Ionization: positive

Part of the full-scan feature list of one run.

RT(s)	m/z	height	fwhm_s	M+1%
238	618.129	2.0e4	1	81
238	816.509	9.7e3	2	108
238	617.642	9.3e3	2	-
238	782.561	9.3e3	20	-
238	619.372	9.1e3	3	-
238	612.882	7.9e3	2	-
238	618.880	7.8e3	2	-
238	818.158	6.2e3	2	-
238	498.108	5.9e3	2	-
238	498.309	5.8e3	1	-
238	797.213	1.5e4	2	-
238	619.626	1.1e4	2	-
238	629.886	7.6e3	2	-
238	507.111	7.5e3	2	-
238	507.313	6.5e3	2	-
238	613.136	6.0e3	2	-
238	628.150	3.4e4	2	-
238	629.386	2.6e4	2	-
238	627.895	2.5e4	2	97
238	629.135	2.1e4	2	81
238	890.765	1.4e4	5	-
238	628.649	1.3e4	2	-
238	630.635	1.2e4	2	-
238	831.520	1.1e4	2	82
238	506.915	8.5e3	2	-
238	623.894	7.5e3	2	-
238	508.109	7.2e3	2	-
238	833.167	7.0e3	2	-
238	623.636	5.4e3	2	-
239	514.936	1.0e4	2	-
239	846.531	8.8e3	3	-
239	514.731	7.7e3	2	-
239	630.881	7.6e3	1	-
239	639.156	3.5e4	2	-
239	640.393	3.1e4	2	-
239	638.903	2.6e4	2	93
239	640.141	2.3e4	2	87
239	797.108	1.6e4	6	-
239	841.338	1.5e4	3	-
239	515.921	1.3e4	2	-
239	846.194	1.2e4	2	-
239	639.655	1.2e4	2	-
239	641.385	1.1e4	2	-
239	516.917	1.1e4	1	-
239	640.897	9.1e3	2	-
239	634.897	8.8e3	2	-
239	512.515	8.1e3	2	-
239	847.512	7.3e3	2	-
239	515.132	6.9e3	2	-
239	634.644	6.3e3	2	82
239	650.161	4.0e4	2	-
239	524.928	1.6e4	2	-
239	650.664	1.5e4	2	-
239	860.534	1.3e4	1	129
239	523.533	1.2e4	2	-
239	651.904	1.0e4	2	-
239	523.937	1.0e4	2	-
239	645.903	9.7e3	2	-
239	521.318	8.5e3	2	-
239	891.009	8.3e3	4	-
239	520.329	8.2e3	2	-
239	521.120	7.4e3	2	-
239	521.522	7.0e3	2	-
239	520.531	6.4e3	2	-
239	520.130	6.1e3	2	-
239	511.524	6.0e3	2	-
239	658.877	5.7e3	3	-
240	651.402	3.1e4	2	-
240	660.917	2.9e4	3	132
240	649.911	2.8e4	2	96
240	651.652	2.4e4	2	-
240	524.725	2.1e4	2	-
240	524.527	1.7e4	2	-
240	523.738	1.5e4	2	-
240	652.394	1.3e4	2	69
240	525.520	1.1e4	2	-
240	645.649	6.6e3	2	-
240	662.406	4.3e4	3	-
240	662.153	3.2e4	2	83
240	533.534	2.8e4	2	-
240	532.543	2.3e4	2	-
240	533.329	2.2e4	2	-
240	533.733	2.0e4	2	-
240	534.523	1.8e4	1	-
240	532.342	1.6e4	2	-
240	532.742	1.6e4	2	-
240	661.671	1.6e4	2	-
240	652.646	1.5e4	2	-
240	534.321	1.4e4	2	-
240	534.727	1.3e4	2	-
240	662.910	1.3e4	2	-
240	875.206	1.2e4	2	145
240	876.860	1.1e4	2	105
240	656.911	1.1e4	2	-
240	530.326	8.1e3	1	-
240	656.658	7.2e3	1	102
240	672.174	5.0e4	2	-
240	542.337	4.0e4	2	-
240	661.172	4.0e4	3	-
240	673.161	3.5e4	2	88
240	542.135	3.1e4	2	-
240	542.538	2.8e4	2	-
240	541.547	2.0e4	2	-
240	672.677	1.9e4	2	-
240	663.650	1.7e4	2	-
240	889.881	1.6e4	2	146
240	891.875	1.6e4	2	-
240	673.913	1.5e4	2	-
240	542.739	1.3e4	2	-
240	663.399	1.2e4	2	-
240	667.916	1.2e4	2	-
240	529.136	1.1e4	1	-
240	538.729	9.2e3	2	-
240	539.135	8.8e3	2	-
240	543.731	7.7e3	2	-
240	659.400	6.5e3	2	-
241	673.415	4.4e4	2	-
241	671.919	3.5e4	2	107
241	541.348	3.3e4	2	-
241	543.330	2.7e4	2	-
241	541.148	2.4e4	2	-
241	543.129	2.1e4	2	-
241	674.658	2.1e4	2	-
241	551.544	1.8e4	2	-
241	543.532	1.7e4	2	-
241	674.404	1.5e4	2	-
241	547.535	1.5e4	2	-
241	537.741	1.0e4	2	-
241	892.206	1.0e4	2	-
241	541.751	9.6e3	2	-
241	399.769	6.8e3	24	-
241	683.180	5.4e4	2	41
241	551.142	4.9e4	2	-
241	550.153	4.5e4	2	-
241	550.940	4.5e4	2	-
241	684.420	4.4e4	2	-
241	551.344	3.7e4	2	-
241	682.932	3.6e4	2	114
241	549.952	3.5e4	2	-
241	550.354	3.1e4	2	-
241	684.169	3.1e4	2	106
241	685.664	2.2e4	2	-
241	546.748	1.9e4	2	-
241	904.557	1.9e4	2	137
241	547.736	1.6e4	2	-
241	684.920	1.5e4	2	-
241	553.133	1.4e4	2	-
241	906.210	1.3e4	2	124
241	550.555	1.3e4	2	-
241	678.923	1.2e4	2	-
241	546.947	1.1e4	2	-
241	552.921	9.8e3	2	-
241	547.939	9.5e3	2	-
241	678.668	8.8e3	2	88
241	541.936	7.9e3	2	-
241	553.320	7.5e3	2	-
241	908.200	6.6e3	3	-
242	695.427	5.8e4	2	-
242	559.745	5.8e4	2	57
242	560.152	5.6e4	2	-
242	559.164	5.4e4	2	-
242	558.758	5.1e4	2	-
242	693.935	4.8e4	2	110
242	695.174	4.8e4	2	92
242	919.569	3.4e4	2	-
242	561.142	3.3e4	2	-
242	696.666	3.0e4	3	-
242	919.901	2.8e4	2	-
242	560.345	2.8e4	2	50
242	694.688	2.7e4	2	-
242	559.357	2.3e4	2	-
242	695.928	2.0e4	2	-
242	920.888	1.8e4	2	136
242	920.238	1.5e4	2	-
242	556.744	1.3e4	2	-
242	561.722	1.3e4	2	-
242	688.645	1.1e4	4	-
242	697.905	1.0e4	2	-
242	564.927	1.0e4	2	-
242	922.876	9.1e3	2	-
242	550.746	8.2e3	2	-
242	567.966	6.1e4	2	-
242	567.564	5.4e4	2	-
242	704.942	5.2e4	2	113
242	569.947	5.2e4	2	-
242	569.547	5.1e4	2	-
242	706.181	4.7e4	1	103
242	569.157	3.9e4	2	-
242	564.355	3.1e4	2	-
242	933.908	2.8e4	2	168
242	935.895	2.8e4	2	-
242	568.163	2.8e4	2	-
242	565.346	2.4e4	2	-
242	706.931	2.4e4	2	-
242	707.927	2.4e4	2	-
242	936.231	2.3e4	2	-
242	565.147	2.3e4	2	-
242	564.557	2.2e4	2	-
242	565.550	2.1e4	1	-
242	700.937	1.6e4	3	-
